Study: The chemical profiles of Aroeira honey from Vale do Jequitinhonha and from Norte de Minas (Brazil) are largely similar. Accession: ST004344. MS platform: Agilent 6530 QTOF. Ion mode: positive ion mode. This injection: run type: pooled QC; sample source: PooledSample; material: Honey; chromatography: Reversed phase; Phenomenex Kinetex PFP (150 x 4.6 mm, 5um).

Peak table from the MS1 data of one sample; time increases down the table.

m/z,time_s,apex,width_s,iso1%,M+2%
218.103,143,2.5e3,6,-,-
118.087,143,2.3e3,7,-,-
398.165,143,2.1e3,4,-,-
404.094,143,2.0e3,5,-,-
132.102,143,1.9e3,3,-,-
254.995,143,1.6e3,4,-,-
419.080,143,1.5e3,2,-,-
405.099,143,1.4e3,2,-,-
239.018,143,1.3e3,4,-,-
244.119,143,5.1e3,4,-,-
265.051,143,4.7e3,3,-,-
290.125,143,4.4e3,7,-,-
174.076,143,4.3e3,3,-,-
437.056,143,3.5e3,3,-,-
190.105,143,3.4e3,3,-,-
338.146,143,3.4e3,7,-,-
508.162,143,2.7e3,3,-,-
111.055,143,2.5e3,4,-,-
314.135,143,2.4e3,4,-,-
497.058,143,2.4e3,4,-,-
453.029,143,2.2e3,4,-,-
199.036,143,2.0e3,4,-,-
388.122,143,1.8e3,3,-,-
236.991,143,1.6e3,5,-,-
236.109,143,1.5e3,4,-,-
297.014,143,1.4e3,4,-,-
410.164,143,1.3e3,5,-,-
462.167,143,1.2e3,3,-,-
156.959,143,1.1e3,4,-,-
157.008,144,4.9e3,3,-,-
260.112,144,4.9e3,5,25,-
428.178,144,4.6e3,4,-,-
363.177,144,4.3e3,3,-,-
220.116,144,4.1e3,5,-,-
325.072,144,4.0e3,3,-,-
187.019,144,3.9e3,4,-,-
307.060,144,3.9e3,4,-,-
241.082,144,3.4e3,2,-,-
202.108,144,3.2e3,3,-,-
470.185,144,2.9e3,4,-,-
440.177,144,2.8e3,3,-,-
176.969,144,2.7e3,2,-,-
458.186,144,2.7e3,4,-,-
124.991,144,2.5e3,7,-,-
252.140,144,2.3e3,3,-,-
156.073,144,2.3e3,3,-,-
488.195,144,2.2e3,5,-,-
397.073,144,1.9e3,5,-,-
471.184,144,1.9e3,3,-,-
396.150,144,1.7e3,8,-,-
481.203,144,1.6e3,3,-,-
277.052,144,1.3e3,5,-,-
350.141,144,1.3e3,3,-,-
216.124,144,1.2e3,7,-,-
394.171,144,1.1e3,5,-,-
234.990,144,5.0e3,5,-,-
219.047,144,4.8e3,3,-,-
216.980,144,4.2e3,4,-,-
414.163,144,3.2e3,4,-,-
319.134,144,2.4e3,3,-,-
198.969,144,2.3e3,7,-,-
229.030,144,2.3e3,2,-,-
232.122,144,2.2e3,6,-,-
202.072,144,2.2e3,6,-,-
126.948,144,2.1e3,5,-,-
316.103,144,2.0e3,3,-,-
101.007,144,1.9e3,7,-,-
412.179,144,1.9e3,6,-,-
110.012,144,1.7e3,9,-,-
597.109,144,1.2e3,3,-,-
258.100,144,1.1e3,3,-,-
547.145,145,5.0e3,2,-,-
337.022,145,4.7e3,2,-,-
261.028,145,3.9e3,3,-,-
220.082,145,3.5e3,4,-,-
759.162,145,3.1e3,2,-,-
289.059,145,3.0e3,3,-,-
290.076,145,3.0e3,5,-,-
449.002,145,2.6e3,4,-,-
172.060,145,2.6e3,3,-,-
268.103,145,2.4e3,4,-,-
265.087,145,2.3e3,3,-,-
433.021,145,2.3e3,4,-,-
274.089,145,1.9e3,5,-,-
126.023,145,1.7e3,2,-,-
140.987,145,1.6e3,9,-,-
126.969,145,1.1e3,10,-,-
275.995,145,1.1e3,5,-,-
541.145,145,4.7e3,2,57,-
695.205,145,4.5e3,2,-,-
370.590,145,4.3e3,2,-,-
486.182,145,3.7e3,19,-,-
204.089,145,3.7e3,3,-,-
739.158,145,3.6e3,2,-,-
532.139,145,3.2e3,2,-,-
614.682,145,3.2e3,2,-,-
542.151,145,3.1e3,3,-,-
505.630,145,2.5e3,2,-,-
245.055,145,2.4e3,3,-,-
857.259,145,2.3e3,4,-,-
183.050,145,2.2e3,3,-,-
525.666,145,1.7e3,6,-,-
773.108,145,1.5e3,2,-,-
622.671,145,1.5e3,3,-,-
784.219,145,1.3e3,2,-,-
439.054,145,1.3e3,3,-,-
369.087,145,1.2e3,4,-,-
161.029,146,4.5e3,5,-,-
270.065,146,3.4e3,4,-,-
132.065,146,2.4e3,6,-,-
776.735,146,2.3e3,3,-,-
182.535,146,1.5e3,10,-,-
140.022,146,1.5e3,5,-,-
462.174,146,1.2e3,4,-,-
295.116,146,2.9e3,5,-,-
649.220,146,2.5e3,8,-,-
152.024,146,2.0e3,7,-,-
938.285,146,1.3e3,3,86,-
131.018,146,1.1e3,5,-,-
201.049,147,3.6e3,6,-,-
282.075,147,3.5e3,7,-,-
192.045,147,2.4e3,5,-,-
487.170,147,2.3e3,9,-,-
109.061,147,1.6e3,3,-,-
811.271,147,1.5e3,6,-,-
122.014,147,1.2e3,3,-,-
973.322,147,1.2e3,5,-,-
294.119,147,3.7e3,5,-,-
312.130,147,2.5e3,5,-,-
103.040,147,1.5e3,10,-,-
507.110,147,1.2e3,5,-,-
263.062,148,4.0e3,4,-,-
176.092,148,3.5e3,5,-,-
182.997,148,2.7e3,8,-,-
146.023,148,2.7e3,10,-,-
130.086,148,2.5e3,9,-,-
365.059,148,2.3e3,3,-,-
102.092,148,2.1e3,3,-,-
152.985,148,1.9e3,6,-,-
280.055,148,1.6e3,7,-,-
112.076,148,1.3e3,4,-,-
489.101,148,4.1e3,4,21,-
256.082,148,3.3e3,6,-,-
307.012,148,2.8e3,5,-,-
264.078,148,2.4e3,6,-,-
183.062,148,2.4e3,4,-,-
516.159,148,2.1e3,3,46,-
167.029,148,1.9e3,8,-,-
238.073,148,1.8e3,6,-,-
515.648,148,1.7e3,3,-,-
344.087,148,1.6e3,7,-,-
345.057,148,1.5e3,3,-,-
345.103,148,1.5e3,7,-,-
442.104,148,1.2e3,3,-,-
159.044,148,1.1e3,4,-,-
650.226,148,1.1e3,5,-,-
119.048,149,3.5e3,4,-,-
121.064,149,3.2e3,6,-,-
101.024,149,2.9e3,5,-,-
137.022,149,2.7e3,7,-,-
434.623,149,2.7e3,3,-,-
129.053,149,2.4e3,9,-,-
141.054,149,2.4e3,8,-,-
630.225,149,2.1e3,5,-,-
523.140,149,1.8e3,4,-,-
414.160,149,1.6e3,4,-,-
245.113,149,1.5e3,4,-,-
767.228,149,1.5e3,5,77,-
677.198,149,1.5e3,4,-,-
425.113,149,1.4e3,3,-,-
283.071,149,1.4e3,7,-,-
920.291,149,1.3e3,3,-,-
775.245,149,1.3e3,4,-,-
596.673,149,1.2e3,2,-,-
694.191,149,1.2e3,3,-,-
450.162,149,1.1e3,5,-,-
155.028,149,4.2e3,6,-,-
107.050,149,4.1e3,6,-,-
189.055,149,4.1e3,5,-,-
153.055,149,3.9e3,6,-,-
119.050,149,3.8e3,5,-,-
274.106,149,3.6e3,6,-,-
351.108,149,2.8e3,4,-,-
186.077,149,2.7e3,10,-,-
143.032,149,2.2e3,9,-,-
361.081,149,2.2e3,8,-,-
125.061,149,2.1e3,5,-,-
217.050,149,2.0e3,5,-,-
175.040,149,1.8e3,7,-,-
136.049,149,1.7e3,5,-,-
159.076,149,1.6e3,5,-,-
577.108,149,1.6e3,3,-,-
379.034,149,1.5e3,4,-,-
179.034,149,1.1e3,5,-,-
506.141,149,1.1e3,3,-,-
125.023,150,5.0e3,8,-,-
403.124,150,4.8e3,5,-,-
205.053,150,4.6e3,4,-,-
243.085,150,3.7e3,7,-,-
364.083,150,3.2e3,4,-,-
